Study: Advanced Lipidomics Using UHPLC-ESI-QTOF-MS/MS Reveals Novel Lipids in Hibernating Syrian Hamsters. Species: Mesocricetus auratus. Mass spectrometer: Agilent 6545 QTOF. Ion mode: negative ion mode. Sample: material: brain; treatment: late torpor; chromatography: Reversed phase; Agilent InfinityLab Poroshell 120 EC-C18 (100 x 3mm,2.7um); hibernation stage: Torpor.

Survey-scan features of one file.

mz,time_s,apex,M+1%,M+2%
423.309,251,1.8e3,41,63
405.297,251,1.4e3,-,-
437.273,251,8.2e2,-,-
655.422,253,9.6e2,34,-
404.307,253,6.8e2,-,-
405.291,253,6.8e2,-,-
237.079,253,7.5e2,-,-
149.978,254,2.0e3,-,-
223.020,255,1.6e3,-,-
355.320,255,1.1e3,-,-
443.336,257,1.5e3,42,-
407.281,257,3.7e3,-,-
293.176,258,2.7e3,26,-
101.933,258,2.4e3,-,-
529.273,258,9.6e2,-,-
282.954,258,8.6e2,-,-
102.931,258,8.1e2,-,-
171.138,258,6.7e2,-,-
165.040,258,3.9e3,-,-
313.077,258,3.7e3,30,17
451.301,258,3.0e3,26,-
224.028,258,2.0e3,-,-
182.969,258,1.9e3,-,-
115.920,258,1.8e3,-,-
149.009,258,1.7e3,-,-
427.017,258,1.6e3,-,-
345.014,258,1.4e3,-,-
225.025,258,1.4e3,-,-
297.046,258,1.4e3,-,-
675.021,258,1.4e3,28,-
441.032,258,1.0e3,-,-
841.000,258,9.4e2,-,-
717.007,258,9.2e2,-,-
410.984,258,8.4e2,-,-
553.003,258,7.9e2,-,-
387.025,259,4.3e3,-,-
424.310,259,4.1e3,-,-
319.230,259,3.7e3,21,-
469.026,259,3.3e3,-,-
402.307,259,3.2e3,-,-
477.288,259,2.8e3,37,-
593.019,259,2.5e3,21,-
579.393,259,2.5e3,41,21
265.147,259,2.4e3,-,-
507.353,259,2.2e3,46,23
722.598,259,2.0e3,-,-
487.267,259,1.8e3,33,-
715.608,259,1.7e3,40,-
422.313,259,1.6e3,-,-
743.601,259,1.6e3,52,-
431.337,259,1.6e3,31,-
759.561,259,1.5e3,54,-
408.283,259,1.3e3,-,-
763.607,259,1.3e3,52,-
132.923,259,1.1e3,-,-
306.995,259,1.0e3,-,-
457.225,259,9.9e2,-,-
357.300,259,9.5e2,-,-
485.306,259,9.2e2,-,-
698.965,259,8.5e2,-,-
492.971,259,8.5e2,-,-
683.584,259,8.5e2,51,-
574.973,259,7.8e2,-,-
486.272,259,7.3e2,-,-
808.572,259,6.6e2,-,-
139.006,259,6.5e2,-,-
485.271,259,6.5e2,-,-
466.309,259,3.4e3,-,-
305.022,259,3.0e3,-,-
511.016,259,3.0e3,20,-
297.152,259,2.7e3,19,-
450.305,259,1.3e3,-,-
551.012,259,1.3e3,-,-
633.014,259,9.5e2,-,-
512.988,259,6.9e2,-,-
116.928,260,2.6e3,-,-
278.186,260,1.9e3,-,-
410.279,260,1.4e3,-,-
415.550,260,7.6e2,-,-
309.172,260,1.1e3,-,-
430.984,260,8.4e2,-,-
266.981,260,8.3e2,-,-
277.027,260,6.8e2,-,-
388.964,261,7.4e2,-,-
383.315,262,2.1e3,24,-
239.066,262,1.5e3,-,-
396.313,262,8.0e2,-,-
521.369,262,7.7e2,-,-
445.255,262,7.0e2,-,-
455.278,262,1.0e3,-,-
691.552,262,7.1e2,-,-
401.338,263,1.0e3,-,-
381.246,264,1.2e3,-,-
174.827,266,7.9e2,-,-
323.295,268,3.3e3,32,-
176.949,268,1.2e3,-,-
461.334,268,8.6e2,-,-
492.972,268,7.2e2,-,-
167.975,270,1.5e3,-,-
472.277,271,7.3e2,-,-
429.013,272,1.7e3,-,-
519.285,272,8.8e2,-,-
407.246,272,6.6e2,-,-
361.310,273,2.3e3,39,-
431.337,273,1.9e3,25,-
101.060,273,1.1e3,-,-
180.939,273,8.1e2,-,-
1062.019,274,7.7e2,97,-
397.332,274,3.7e3,28,-
558.992,275,6.6e2,-,-
543.383,275,1.1e3,33,-
130.943,275,6.9e2,-,-
172.830,276,1.2e3,-,-
369.336,276,8.5e2,-,-
430.982,276,6.7e2,-,-
102.974,277,9.4e2,-,-
200.892,278,9.8e2,-,-
913.582,278,7.5e2,63,-
146.966,278,2.9e3,-,-
170.969,279,7.0e2,-,-
192.971,280,6.7e2,-,-
143.991,281,2.2e3,-,-
167.010,281,7.4e2,-,-
915.598,282,3.8e3,53,15
799.010,282,9.2e2,-,-
227.942,282,7.5e2,-,-
978.593,282,7.0e2,87,-
282.953,282,6.8e2,-,-
387.326,282,6.5e2,-,-
347.010,284,3.5e3,-,-
149.978,284,2.7e3,-,-
188.959,284,1.2e3,-,-
483.021,284,8.7e2,-,-
169.980,284,8.2e2,-,-
528.963,284,6.5e2,-,-
352.998,284,1.1e3,-,-
414.359,285,6.6e2,-,-
228.938,285,2.3e3,-,-
942.005,285,1.0e3,-,-
223.020,286,1.8e3,-,-
438.323,286,6.7e2,-,-
401.326,287,4.6e3,23,-
412.351,288,8.1e2,-,-
820.186,288,7.0e2,67,-
313.077,288,1.8e3,34,-
165.040,288,1.3e3,-,-
793.167,288,8.0e2,-,-
903.463,288,6.9e2,110,-
1250.583,288,6.6e2,102,-
795.166,289,7.9e2,71,-
297.047,289,7.9e2,-,-
149.009,289,7.3e2,-,-
440.376,289,7.2e2,-,-
118.969,289,7.0e2,-,-
794.168,289,6.9e2,-,-
1229.579,289,6.7e2,157,-
446.961,289,6.6e2,-,-
1252.070,290,7.3e2,38,-
411.347,291,2.4e3,-,-
157.086,291,6.9e2,-,-
1208.574,291,1.1e3,100,-
419.308,292,8.5e2,-,-
1219.566,292,7.1e2,122,-
427.342,292,1.5e3,32,-
101.002,292,8.7e2,-,-
1231.061,292,7.2e2,62,-
916.472,295,1.3e3,88,-
383.352,296,2.2e3,-,-
421.303,296,9.3e2,30,37
1105.037,296,7.3e2,86,-
865.501,296,1.2e3,51,-
239.066,296,1.1e3,-,-
430.983,297,6.9e2,-,-
1147.010,297,7.2e2,131,-
394.317,297,7.0e2,-,-
384.356,297,6.9e2,-,-
336.326,298,1.7e3,-,-
492.970,298,8.6e2,-,-
1095.022,298,4.1e3,109,-
1136.024,298,2.1e3,106,-
519.347,298,2.0e3,46,-
1188.513,298,8.7e2,-,-
1177.020,299,7.8e2,124,-
471.279,300,1.6e3,-,-
1229.003,300,6.5e2,102,-
1208.512,301,7.6e2,78,-
1188.010,301,6.9e2,99,79
127.054,301,2.3e3,-,-
1167.011,301,1.5e3,116,-
1137.513,301,9.5e2,-,-
1433.030,301,6.9e2,-,-
278.186,301,6.8e2,-,-
1270.504,301,6.5e2,-,-
1156.019,302,2.5e3,91,-
1126.010,302,1.8e3,128,-
519.280,302,1.5e3,-,-
482.298,302,8.6e2,-,-
1197.014,302,8.0e2,124,-
1199.991,302,6.6e2,54,-
470.277,302,4.4e3,-,-
521.274,302,2.8e3,-,-
395.313,302,1.9e3,-,-
1178.007,302,7.6e2,70,-
523.274,302,6.7e2,-,-
180.975,304,1.6e3,-,-
405.338,304,2.7e3,43,-
669.603,304,1.2e3,68,-
431.334,304,1.0e3,-,-
607.420,305,1.4e3,-,-
641.572,305,1.0e3,-,-
447.292,305,7.6e2,-,-
158.974,307,1.4e3,-,-
717.008,308,7.7e2,-,-
146.966,308,2.8e3,-,-
147.004,308,2.2e3,-,-
183.004,308,1.4e3,-,-
169.983,308,1.2e3,-,-
471.368,309,3.2e3,36,-
388.998,309,7.1e2,-,-
228.938,310,2.3e3,-,-
158.938,310,1.1e3,-,-
188.960,310,1.0e3,-,-
568.974,310,6.9e2,-,-
531.313,312,6.9e2,-,-
192.971,312,6.6e2,-,-
182.935,313,6.6e2,-,-
172.830,314,1.3e3,-,-
1006.009,314,1.5e3,30,-
471.001,314,9.2e2,-,-
551.029,314,7.4e2,-,-
1064.534,315,8.3e2,67,-
172.001,315,7.3e2,-,-
551.012,315,1.1e3,-,-
1516.836,316,7.7e2,83,-
120.923,316,7.9e2,-,-
119.946,316,7.6e2,-,-
878.496,317,1.1e3,55,-
134.894,318,6.8e2,-,-
855.501,318,7.5e2,45,-
194.989,318,6.7e2,-,-
200.892,320,8.4e2,-,-
410.985,320,6.7e2,-,-
905.518,321,1.0e3,-,-
397.368,321,7.3e2,35,-
938.484,321,2.9e3,106,-
1020.487,321,7.2e2,100,-
949.475,322,1.5e3,95,-
517.298,322,9.8e2,-,-
187.097,323,1.3e3,-,-
1040.482,325,2.0e3,97,-
1000.485,325,1.9e3,30,-
519.281,325,1.5e3,-,-
571.414,325,9.1e2,-,-
126.058,325,8.6e2,-,-
767.486,325,1.3e3,40,-
1062.466,325,1.2e3,100,-
1000.983,325,8.8e2,63,-
148.982,325,8.2e2,-,-
1092.471,325,7.1e2,-,-
800.936,325,6.8e2,57,-
1542.851,326,1.2e3,87,47
241.056,326,7.2e2,-,-
239.061,326,3.8e3,-,-
425.363,326,3.7e3,31,-
165.040,326,1.3e3,-,-
131.034,326,1.2e3,-,-
894.204,326,1.2e3,84,66
240.061,326,7.6e2,-,-
150.998,326,7.5e2,-,-
867.185,326,7.2e2,88,102
313.077,327,2.0e3,-,-
172.997,327,1.3e3,-,-
881.516,329,6.6e2,-,-
282.952,329,7.5e2,-,-
1021.463,330,1.3e3,97,-
127.076,330,8.4e2,-,-
1223.976,330,7.7e2,-,-
127.054,330,2.4e3,-,-
969.471,330,2.3e3,105,-
1032.455,330,7.0e2,94,-
999.481,331,3.2e3,85,-
1010.473,331,2.3e3,99,-
1051.474,331,1.9e3,107,-
469.297,331,1.7e3,-,-
981.466,331,1.1e3,42,-
522.277,331,1.0e3,-,-
939.464,331,9.7e2,60,-
405.285,331,8.4e2,-,-
1042.456,331,7.5e2,90,-
946.959,331,7.1e2,81,-
1113.968,331,7.1e2,71,-
117.019,332,1.0e3,-,-
778.513,333,4.2e3,46,14
820.524,333,1.8e3,64,-
459.368,333,1.3e3,28,-
172.956,335,6.9e2,-,-
170.968,336,6.5e2,-,-
134.894,336,7.5e2,-,-
793.502,338,7.7e2,-,-
633.012,338,7.2e2,-,-
120.039,338,1.2e3,-,-
794.504,338,7.0e2,-,-
200.892,339,8.8e2,-,-
734.913,340,1.8e3,83,-
918.988,340,7.2e2,-,-
188.959,341,8.8e2,-,-
775.914,341,6.6e2,122,-
304.047,341,7.6e2,-,-
635.006,343,6.6e2,-,-
1098.047,345,2.2e3,125,-
804.529,345,4.0e3,43,22
1109.038,345,1.8e3,121,-
468.408,345,7.0e2,-,-
188.960,346,8.9e2,-,-
1150.040,346,8.0e2,138,-
439.378,347,2.5e3,38,-
468.281,347,2.2e3,-,-
282.953,347,6.8e2,-,-
445.255,349,6.6e2,-,-
963.520,349,8.4e2,78,-
918.487,349,6.7e2,126,-
1078.547,350,1.8e3,-,-
253.142,350,6.6e2,-,-
1170.035,350,8.3e2,98,-
1140.025,350,7.0e2,100,-
1077.042,351,4.4e3,126,-
1088.033,351,3.4e3,111,-
1129.034,351,1.6e3,117,-
1079.050,351,7.2e2,-,-
807.502,351,8.1e2,45,-
1089.537,352,1.0e3,-,-
185.945,353,9.2e2,-,-
780.528,353,7.0e2,43,-
473.386,354,1.6e3,30,-
479.372,354,6.5e2,-,-
574.971,355,6.7e2,-,-
407.186,355,6.6e2,-,-
537.012,355,6.6e2,-,-
228.938,356,1.9e3,-,-
119.946,356,7.2e2,-,-
907.532,356,1.4e3,69,24
439.320,357,1.0e3,-,-
411.384,359,9.1e2,35,-
417.333,360,3.0e3,33,-
1021.523,360,3.9e3,54,22
1103.526,360,2.0e3,48,24
1185.528,360,1.1e3,59,-
793.501,361,2.5e3,47,19
965.514,361,9.5e2,46,-
1043.504,361,9.3e2,44,-
509.003,361,7.8e2,-,-
566.478,362,1.2e3,36,-
223.020,362,2.0e3,-,-
468.281,363,2.1e3,-,-
699.477,363,8.5e2,-,-
719.486,364,7.7e2,46,-
168.835,365,1.3e3,-,-
915.598,366,1.1e3,64,-
435.001,366,7.6e2,-,-
348.983,366,7.1e2,-,-
188.962,367,6.5e2,-,-
936.575,367,6.5e2,-,-
965.536,368,3.6e3,54,23
1047.538,368,2.0e3,59,30
1129.541,368,1.0e3,-,-
433.370,368,7.2e2,-,-
1211.545,368,6.7e2,56,-
820.520,368,1.3e3,33,-
449.338,368,1.2e3,-,-
253.082,368,1.1e3,-,-
582.368,369,7.8e2,52,-
1130.544,369,7.4e2,-,-
935.936,370,7.1e2,107,-
806.496,370,3.4e3,-,-
819.517,370,2.5e3,-,-
127.054,370,2.4e3,-,-
1566.849,370,2.0e3,102,44
882.528,370,1.7e3,-,-
1648.849,370,1.0e3,95,-
126.057,370,9.4e2,-,-
499.399,370,7.4e2,-,-
173.081,370,6.9e2,-,-
468.282,371,3.7e3,-,-
771.931,371,3.2e3,92,-
395.313,371,2.6e3,-,-
1626.869,371,2.1e3,93,51
519.282,371,1.1e3,46,-
946.928,371,9.0e2,72,-
905.926,371,8.1e2,84,-
746.505,371,7.6e2,-,-
394.317,371,8.5e2,-,-
341.268,372,6.8e2,-,-
745.501,372,1.4e3,-,-
828.479,372,1.2e3,53,-
851.504,372,9.3e2,51,-
396.315,372,7.6e2,-,-
807.500,373,1.8e3,-,-
393.317,373,7.5e2,-,-
715.972,375,1.8e3,-,-
239.061,376,2.8e3,-,-
